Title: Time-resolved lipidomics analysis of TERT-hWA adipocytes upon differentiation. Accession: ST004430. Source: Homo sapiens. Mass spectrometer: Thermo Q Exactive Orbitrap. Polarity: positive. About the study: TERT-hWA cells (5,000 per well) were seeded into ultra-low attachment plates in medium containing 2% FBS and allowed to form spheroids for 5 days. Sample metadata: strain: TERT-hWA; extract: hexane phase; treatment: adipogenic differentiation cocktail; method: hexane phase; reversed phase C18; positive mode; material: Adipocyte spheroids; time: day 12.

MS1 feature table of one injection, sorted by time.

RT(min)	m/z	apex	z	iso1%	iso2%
1.98	614.4480	8.1e4	1	43	-
1.98	277.2163	6.2e4	-	-	-
1.98	488.3589	3.8e4	-	-	-
1.98	372.3111	3.1e4	-	-	-
1.98	344.2798	3.0e4	-	-	-
1.98	810.5581	2.6e4	-	-	-
1.98	396.3327	2.5e4	-	-	-
1.98	292.1504	2.1e4	-	-	-
2.02	570.4223	1.4e5	1	29	-
2.02	444.3323	4.6e4	-	-	-
2.02	400.3066	4.5e4	-	-	-
2.02	766.5316	4.2e4	-	-	-
2.02	275.2374	3.0e4	-	-	-
2.02	348.1405	1.9e4	-	-	-
2.07	414.1835	1.9e5	1	29	-
2.07	526.3960	1.5e5	1	30	-
2.07	722.5057	7.8e4	1	43	-
2.07	352.3063	4.5e4	-	-	-
2.07	293.1747	3.6e4	-	-	-
2.07	394.2591	3.3e4	-	-	-
2.07	310.2378	3.1e4	-	-	-
2.07	360.2381	1.8e4	-	-	-
2.07	390.7988	1.5e4	-	-	-
2.11	482.3696	2.3e5	1	21	-
2.11	322.2954	7.3e4	-	-	-
2.11	291.1955	7.0e4	-	-	-
2.11	309.2834	2.7e4	-	-	-
2.11	412.3062	2.2e4	-	-	-
2.11	428.3012	1.9e4	-	-	-
2.16	316.2039	3.4e5	1	18	-
2.16	438.3431	2.2e5	1	26	-
2.16	678.4794	1.4e5	1	43	-
2.16	374.2901	9.3e4	-	-	-
2.16	264.2536	8.8e4	-	-	-
2.16	390.2854	6.2e4	-	-	-
2.16	466.3746	4.4e4	-	-	-
2.16	362.2537	3.5e4	-	-	-
2.16	253.2162	3.3e4	-	-	-
2.16	352.8246	3.1e4	-	-	-
2.16	288.2535	2.3e4	-	-	-
2.16	271.2271	2.2e4	-	-	-
2.16	271.1696	2.2e4	-	-	-
2.16	560.3807	2.1e4	-	-	-
2.16	585.4769	1.6e4	-	-	-
2.20	634.4531	2.8e5	1	38	-
2.20	368.2798	1.9e5	-	-	-
2.20	374.2693	1.5e5	-	-	-
2.20	340.2485	1.4e5	-	-	-
2.20	329.2112	1.2e5	-	-	-
2.20	434.1702	1.2e5	1	27	-
2.20	389.1120	8.2e4	-	-	-
2.20	261.2427	7.4e4	-	-	-
2.20	267.1596	6.1e4	-	-	-
2.20	278.2693	4.4e4	-	-	-
2.20	388.2694	3.4e4	-	-	-
2.20	542.4271	1.8e4	-	-	-
2.25	394.3168	1.9e5	1	23	-
2.25	422.3481	1.0e5	1	31	-
2.25	278.8936	8.9e4	-	-	-
2.25	314.3055	6.3e4	-	-	-
2.25	279.1956	5.5e4	-	-	-
2.25	376.2850	3.6e4	-	-	-
2.25	328.2849	3.0e4	-	-	-
2.25	716.5163	2.9e4	-	-	-
2.25	388.2545	2.7e4	-	-	-
2.25	516.3537	2.7e4	-	-	-
2.25	457.2781	1.8e4	-	-	-
2.29	425.2149	2.3e5	-	-	-
2.29	378.3216	1.3e5	1	23	-
2.29	269.2478	8.4e4	-	-	-
2.29	325.2368	5.4e4	-	-	-
2.29	672.4902	3.4e4	-	-	-
2.29	354.8219	2.6e4	-	-	-
2.29	338.8489	2.3e4	-	-	-
2.29	283.1756	1.9e4	-	-	-
2.29	374.3266	1.7e4	-	-	-
2.34	350.2905	6.9e4	-	-	-
2.34	420.2599	5.2e4	-	-	-
2.34	350.3060	3.5e4	-	-	-
2.34	269.1902	3.5e4	-	-	-
2.34	498.4006	2.6e4	-	-	-
2.34	574.4321	2.4e4	-	-	-
2.34	410.3481	2.3e4	-	-	-
2.34	410.7828	1.9e4	-	-	-
2.38	530.4056	1.3e5	1	32	-
2.38	386.2903	6.7e4	-	-	-
2.38	429.3191	5.6e4	-	-	-
2.38	407.3368	3.9e4	-	-	-
2.38	263.0818	3.7e4	-	-	-
2.38	305.2469	2.9e4	-	-	-
2.38	290.1349	2.8e4	-	-	-
2.38	367.2482	2.3e4	-	-	-
2.38	454.3744	2.3e4	-	-	-
2.38	344.7930	2.0e4	-	-	-
2.38	304.2122	1.8e4	-	-	-
2.43	323.2218	1.6e5	-	-	-
2.43	332.2797	1.5e5	1	17	-
2.43	287.2219	1.1e5	-	-	-
2.43	584.4377	1.0e5	-	-	-
2.43	307.1905	5.9e4	-	-	-
2.43	378.2854	5.2e4	-	-	-
2.43	441.3201	3.9e4	-	-	-
2.43	507.3308	3.7e4	-	-	-
2.43	385.2927	3.4e4	-	-	-
2.43	286.8341	2.4e4	-	-	-
2.43	287.2006	2.2e4	-	-	-
2.43	454.3285	2.0e4	-	-	-
2.43	406.8360	2.0e4	-	-	-
2.47	363.3107	2.3e5	1	19	-
2.47	463.3030	4.6e4	-	-	-
2.47	366.3220	2.1e4	-	-	-
2.47	322.8115	2.0e4	-	-	-
2.47	348.8778	1.9e4	-	-	-
2.47	275.2374	1.8e4	-	-	-
2.47	332.2432	1.6e4	-	-	-
2.52	368.2799	3.5e5	1	20	-
2.52	340.2485	3.1e5	1	20	-
2.52	319.2846	2.4e5	1	17	-
2.52	397.2950	1.5e5	1	27	-
2.52	540.4116	1.3e5	-	-	-
2.52	419.2772	6.8e4	-	-	-
2.52	305.2113	6.5e4	-	-	-
2.52	311.2215	6.4e4	-	-	-
2.52	309.2043	5.6e4	-	-	-
2.52	396.3115	5.3e4	-	-	-
2.52	291.2318	3.8e4	-	-	-
2.52	293.2477	3.6e4	-	-	-
2.52	481.3570	2.2e4	-	-	-
2.56	308.2223	1.6e5	-	-	-
2.56	375.2509	7.7e4	-	-	-
2.56	265.1803	7.6e4	-	-	-
2.56	306.2642	6.8e4	-	-	-
2.56	334.2953	5.2e4	-	-	-
2.56	353.2687	5.1e4	-	-	-
2.56	341.2665	3.7e4	-	-	-
2.56	284.8378	3.4e4	-	-	-
2.56	294.8784	3.3e4	-	-	-
2.56	348.2748	2.5e4	-	-	-
2.56	422.7695	2.3e4	-	-	-
2.56	543.3415	2.2e4	-	-	-
2.56	313.2157	1.8e4	-	-	-
2.61	496.3852	1.8e5	1	26	-
2.61	530.3695	3.5e4	-	-	-
2.61	336.8517	3.2e4	-	-	-
2.61	560.4165	2.9e4	-	-	-
2.61	276.2618	2.4e4	-	-	-
2.61	348.1405	2.1e4	-	-	-
2.61	537.1667	1.5e4	-	-	-
2.65	326.2693	3.6e5	1	23	-
2.65	360.2300	2.5e5	-	-	-
2.65	331.2245	2.4e5	1	19	-
2.65	444.3239	9.4e4	-	-	-
2.65	702.5372	4.4e4	-	-	-
2.65	285.2427	4.3e4	-	-	-
2.65	352.2484	3.8e4	-	-	-
2.65	284.2668	3.8e4	-	-	-
2.65	318.1662	3.3e4	-	-	-
2.65	689.5246	3.1e4	-	-	-
2.65	368.8100	1.8e4	-	-	-
2.70	486.3435	6.3e4	-	-	-
2.70	645.4984	4.9e4	-	-	-
2.70	362.8661	3.6e4	-	-	-
2.70	285.3348	3.0e4	-	-	-
2.70	310.8514	1.8e4	-	-	-
2.74	452.3585	2.1e5	1	24	-
2.74	328.3213	1.1e5	1	24	-
2.74	472.3641	6.0e4	-	-	-
2.74	261.1099	1.7e4	-	-	-
2.74	352.3215	1.6e4	-	-	-
2.79	600.4690	1.7e5	1	34	-
2.79	442.3173	8.5e4	-	-	-
2.79	658.5109	8.0e4	-	-	-
2.79	295.2269	5.1e4	-	-	-
2.79	346.2956	2.3e4	-	-	-
2.79	470.3496	2.2e4	-	-	-
2.79	346.0098	1.9e4	-	-	-
2.79	300.1812	1.6e4	-	-	-
2.83	556.4429	2.5e5	1	34	-
2.83	408.3326	2.3e5	1	24	-
2.83	554.4272	5.1e4	-	-	-
2.83	436.3640	4.7e4	-	-	-
2.83	394.2592	1.8e4	-	-	-
2.87	408.2304	3.7e5	-	-	-
2.87	363.1722	8.9e4	-	-	-
2.87	294.8660	7.4e4	-	-	-
2.87	588.4116	6.1e4	-	-	-
2.87	428.3378	6.1e4	-	-	-
2.87	380.1988	3.1e4	-	-	-
2.87	378.3008	2.6e4	-	-	-
2.87	404.8391	2.4e4	-	-	-
2.92	512.4167	3.5e5	1	28	-
2.92	648.4693	9.3e4	-	-	-
2.92	398.2907	8.9e4	-	-	-
2.92	412.3426	8.0e4	-	-	-
2.92	321.2427	7.9e4	-	-	-
2.92	384.3113	6.8e4	-	-	-
2.92	426.3225	4.9e4	-	-	-
2.92	316.9391	2.7e4	-	-	-
2.92	283.8401	1.9e4	-	-	-
2.97	510.4009	7.4e4	-	-	-
2.97	571.4618	7.3e4	-	-	-
2.97	356.3889	5.0e4	-	-	-
2.97	372.3478	2.8e4	-	-	-
2.97	267.2320	1.8e4	-	-	-
3.01	364.3060	2.5e5	1	20	-
3.01	430.3171	1.2e5	-	-	-
3.01	544.3855	7.3e4	-	-	-
3.01	392.3374	6.9e4	-	-	-
3.01	368.3164	2.9e4	-	-	-
3.01	378.8389	2.2e4	-	-	-
3.01	350.3066	1.5e4	-	-	-
3.05	414.3221	4.2e5	1	24	-
3.05	407.2699	2.3e5	-	-	-
3.05	604.4429	1.9e5	1	39	-
3.05	386.2908	1.0e5	-	-	-
3.05	323.2219	9.9e4	-	-	-
3.05	346.8805	5.3e4	-	-	-
3.05	366.2643	4.7e4	-	-	-
3.05	321.2061	3.5e4	-	-	-
3.05	273.2212	3.4e4	-	-	-
3.05	344.3162	3.2e4	-	-	-
3.05	332.2435	1.7e4	-	-	-
3.05	318.2429	1.6e4	-	-	-
3.10	298.3472	1.0e5	-	-	-
3.10	306.2431	8.9e4	-	-	-
3.10	500.3591	8.5e4	-	-	-
3.10	466.3748	8.3e4	-	-	-
3.10	303.2320	4.0e4	-	-	-
3.10	266.8500	1.8e4	-	-	-
3.10	396.7554	1.7e4	-	-	-
3.14	560.4166	3.2e5	1	36	-
3.14	334.3318	2.9e5	1	22	-
3.14	306.3006	2.4e5	1	20	-
3.14	289.2741	1.9e5	1	19	-
3.14	342.3370	5.8e4	-	-	-
3.14	414.8683	4.2e4	-	-	-
3.14	378.3368	2.8e4	-	-	-
3.14	746.5631	2.4e4	-	-	-
3.14	251.1281	2.2e4	-	-	-
3.14	360.8506	2.1e4	-	-	-
3.14	462.1474	2.0e4	-	-	-
3.14	272.9448	2.0e4	-	-	-
3.14	566.8153	1.9e4	-	-	-
3.19	508.1894	1.9e5	1	45	25
3.19	329.2452	1.3e5	-	-	-
3.19	480.1580	1.2e5	1	40	24
3.19	320.2798	1.1e5	-	-	-
3.19	363.3108	1.0e5	-	-	-
3.19	463.1314	9.3e4	1	34	-
3.19	530.3696	8.2e4	-	-	-
3.19	289.2527	7.6e4	-	-	-
3.19	348.3110	7.4e4	-	-	-
3.19	336.2903	5.6e4	-	-	-
3.19	313.2141	3.7e4	-	-	-
3.19	303.2531	3.6e4	-	-	-
3.19	485.1132	2.2e4	-	-	-
3.24	422.3482	8.8e4	-	-	-
3.24	299.3505	2.2e4	-	-	-
3.28	319.2846	2.2e5	1	16	-
3.28	456.3326	1.2e5	-	-	-
3.28	483.4094	1.0e5	1	17	-
3.28	396.3115	5.7e4	-	-	-
3.28	297.2792	5.1e4	-	-	-
3.28	432.3692	3.9e4	-	-	-
3.28	352.3214	3.3e4	-	-	-
3.28	341.2666	2.4e4	-	-	-
3.28	295.2632	1.8e4	-	-	-
3.28	280.2485	1.8e4	-	-	-
3.28	629.5034	1.8e4	-	-	-
3.33	450.3220	1.3e5	1	35	-
3.33	253.1800	8.1e4	-	-	-
3.33	422.2905	6.4e4	-	-	-
3.33	404.3013	4.6e4	-	-	-
3.33	376.2698	3.9e4	-	-	-
3.33	427.2462	3.5e4	-	-	-
3.33	405.2640	3.4e4	-	-	-
3.33	444.2876	3.2e4	-	-	-
3.33	264.8527	1.9e4	-	-	-
3.37	320.3163	4.2e5	1	19	-
3.37	292.2849	3.4e5	1	16	-
3.37	311.2561	8.0e4	-	-	-
3.37	492.8848	2.9e4	-	-	-
3.37	271.1156	1.6e4	-	-	-
3.42	275.2585	4.1e5	1	18	-
3.42	297.2411	1.3e5	-	-	-
3.42	412.3064	1.1e5	-	-	-
3.42	418.3171	8.6e4	1	35	-
3.42	390.2859	5.4e4	-	-	-
3.42	356.3164	4.0e4	-	-	-
3.42	350.3062	2.7e4	-	-	-
3.42	401.4107	2.5e4	-	-	-
3.42	368.2652	1.7e4	-	-	-
3.42	330.2282	1.6e4	-	-	-
3.46	420.3327	2.1e5	-	-	-
3.46	254.2482	1.8e5	-	-	-
3.46	448.3642	1.1e5	-	-	-
3.46	378.3218	1.0e5	-	-	-
3.46	500.3953	7.7e4	-	-	-
3.46	322.8116	2.3e4	-	-	-
3.51	456.2304	9.3e4	1	29	-
3.51	446.3487	6.0e4	-	-	-
3.51	271.2060	2.2e4	-	-	-
3.51	390.7992	1.9e4	-	-	-
3.51	252.0505	1.7e4	-	-	-
3.55	452.3378	2.3e5	1	27	-
3.55	429.2622	1.1e5	1	26	-
3.55	389.2690	6.2e4	-	-	-
3.55	424.3067	3.9e4	-	-	-
3.55	436.3644	2.2e4	-	-	-
3.55	426.3230	2.0e4	-	-	-
3.55	290.2329	1.7e4	-	-	-
3.55	557.9162	1.6e4	-	-	-
3.55	432.8383	1.5e4	-	-	-
3.59	315.2531	3.4e5	-	-	-
3.59	332.2799	2.3e5	-	-	-
3.59	337.2357	1.3e5	-	-	-
3.59	333.3002	9.3e4	-	-	-
3.59	614.8197	2.3e4	-	-	-
3.59	365.8158	2.1e4	-	-	-
3.59	346.0098	2.1e4	-	-	-
3.59	324.2751	1.8e4	-	-	-
3.59	458.7869	1.7e4	-	-	-
3.64	456.3690	9.9e4	-	-	-
3.64	368.2801	7.4e4	-	-	-
3.64	375.1959	7.0e4	-	-	-
3.64	261.1100	2.3e4	-	-	-
3.64	331.2028	2.2e4	-	-	-
3.64	566.8154	2.1e4	-	-	-
3.68	436.2619	2.0e5	1	30	-
3.68	395.3565	1.1e5	-	-	-
3.68	356.3527	7.2e4	1	28	-
3.68	334.2953	5.0e4	-	-	-
3.68	362.3268	3.2e4	-	-	-
3.68	287.2372	2.7e4	-	-	-
3.68	430.4092	2.6e4	-	-	-
3.68	269.0747	2.4e4	-	-	-
3.68	329.3612	2.0e4	-	-	-
3.68	562.8181	1.9e4	-	-	-
3.73	476.3172	1.3e5	-	-	-
3.73	391.2038	8.8e4	1	31	-
3.73	422.3847	8.6e4	1	27	-
3.73	428.1994	3.5e4	-	-	-
3.73	548.8288	2.9e4	-	-	-
3.73	391.3420	2.1e4	-	-	-
3.73	364.8506	2.0e4	-	-	-
3.73	604.7912	1.8e4	-	-	-
3.73	338.2179	1.8e4	-	-	-
3.73	266.8500	1.7e4	-	-	-
3.73	428.2801	1.7e4	-	-	-
3.77	682.3642	6.2e4	-	-	-
3.77	285.2215	4.6e4	-	-	-
3.77	716.5529	3.9e4	-	-	-
3.77	576.8452	1.7e4	-	-	-
3.82	468.3327	1.5e5	-	-	-
3.82	296.8629	2.5e4	-	-	-
3.82	460.7838	2.4e4	-	-	-
3.86	288.9222	1.3e5	-	-	-
3.86	328.3577	9.7e4	-	-	-
3.86	362.8534	6.2e4	-	-	-
3.86	672.5265	5.8e4	-	-	-
3.86	521.3278	4.4e4	-	-	-
3.86	280.8906	4.1e4	-	-	-
3.86	332.3315	3.7e4	-	-	-
3.86	488.7989	2.4e4	-	-	-
3.86	257.0998	2.4e4	-	-	-
3.86	332.2433	1.8e4	-	-	-
3.91	460.3633	4.1e5	-	-	-
3.91	446.3476	3.0e5	1	24	-
3.91	384.3113	3.0e5	1	17	-
3.91	358.2508	2.4e5	-	-	-
3.91	488.3954	2.3e5	-	-	-
3.91	474.3786	1.8e5	-	-	-
3.91	477.2433	1.8e5	-	-	-
3.91	412.3428	1.1e5	-	-	-
3.91	628.5002	9.8e4	1	39	-
3.91	475.3755	9.6e4	-	-	-
3.91	654.3329	8.0e4	-	-	-
3.91	356.9098	7.8e4	-	-	-
3.91	615.4878	6.7e4	-	-	-
3.91	274.2015	6.6e4	-	-	-
3.91	430.8412	6.4e4	-	-	-
3.91	311.2949	6.4e4	-	-	-
3.91	290.2846	5.9e4	-	-	-
3.91	275.2373	5.9e4	-	-	-
3.91	344.2280	5.0e4	-	-	-
3.91	659.5136	4.3e4	-	-	-
3.91	466.4110	4.2e4	-	-	-
3.91	462.1469	4.1e4	-	-	-
3.91	482.8560	4.0e4	-	-	-
3.91	295.9569	4.0e4	-	-	-
3.91	292.8637	3.9e4	-	-	-
3.91	420.8121	3.4e4	-	-	-
3.91	280.2486	3.3e4	-	-	-
3.91	385.3510	3.2e4	-	-	-
3.91	340.9319	3.0e4	-	-	-
3.91	310.8511	2.5e4	-	-	-
3.95	270.2794	1.2e5	-	-	-
3.95	425.2181	1.1e5	-	-	-
3.95	439.3829	1.0e5	-	-	-
3.95	273.1389	7.3e4	-	-	-
